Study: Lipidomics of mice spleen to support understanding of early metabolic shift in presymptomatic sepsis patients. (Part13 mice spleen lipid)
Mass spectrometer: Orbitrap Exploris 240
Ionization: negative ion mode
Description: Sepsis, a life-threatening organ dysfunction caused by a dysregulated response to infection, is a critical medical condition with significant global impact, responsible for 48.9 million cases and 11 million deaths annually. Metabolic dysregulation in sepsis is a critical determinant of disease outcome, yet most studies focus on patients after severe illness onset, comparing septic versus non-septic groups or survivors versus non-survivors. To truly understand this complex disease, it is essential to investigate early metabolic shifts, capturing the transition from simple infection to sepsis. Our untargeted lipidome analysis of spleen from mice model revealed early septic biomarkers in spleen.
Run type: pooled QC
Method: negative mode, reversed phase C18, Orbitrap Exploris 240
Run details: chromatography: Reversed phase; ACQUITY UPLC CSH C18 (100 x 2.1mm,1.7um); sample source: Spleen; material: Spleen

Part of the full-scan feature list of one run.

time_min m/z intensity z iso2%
3.46 202.079 5.7e6 1 -
3.46 717.105 3.4e6 1 53
3.48 746.025 7.6e6 1 74
3.48 756.054 3.3e6 - -
3.53 707.076 5.0e6 1 84
3.53 741.062 4.5e6 1 51
3.53 785.092 3.5e6 1 51
3.57 681.078 5.1e6 1 36
3.61 621.111 3.7e6 1 30
3.71 800.142 1.0e7 - -
3.71 802.140 3.7e6 1 21
3.72 808.037 5.2e6 1 107
3.74 729.178 4.2e8 1 52
3.74 313.078 2.3e8 1 14
3.74 239.060 1.6e8 - -
3.74 387.097 9.2e7 1 19
3.74 223.028 6.4e7 - -
3.74 240.059 2.1e7 1 8
3.74 297.047 2.0e7 - -
3.74 241.056 1.7e7 - -
3.74 202.079 1.1e7 1 -
3.74 755.174 8.2e6 - -
3.74 224.027 7.7e6 1 8
3.74 756.175 7.4e6 1 34
3.74 225.025 5.7e6 - -
3.74 1437.315 5.6e6 1 -
3.74 298.047 4.3e6 - -
3.74 203.087 3.5e6 - -
3.76 719.149 1.6e7 1 78
3.76 801.140 8.0e6 - -
3.76 1456.241 3.3e6 1 -
3.77 799.141 1.5e7 - -
3.77 357.013 3.9e6 1 24
3.77 1423.263 3.2e6 1 47
3.78 519.103 4.3e7 1 31
3.78 447.064 6.7e6 1 25
3.80 669.120 9.5e6 1 41
3.84 818.066 3.8e6 1 81
3.88 595.101 2.1e7 1 39
3.89 755.115 4.8e6 1 53
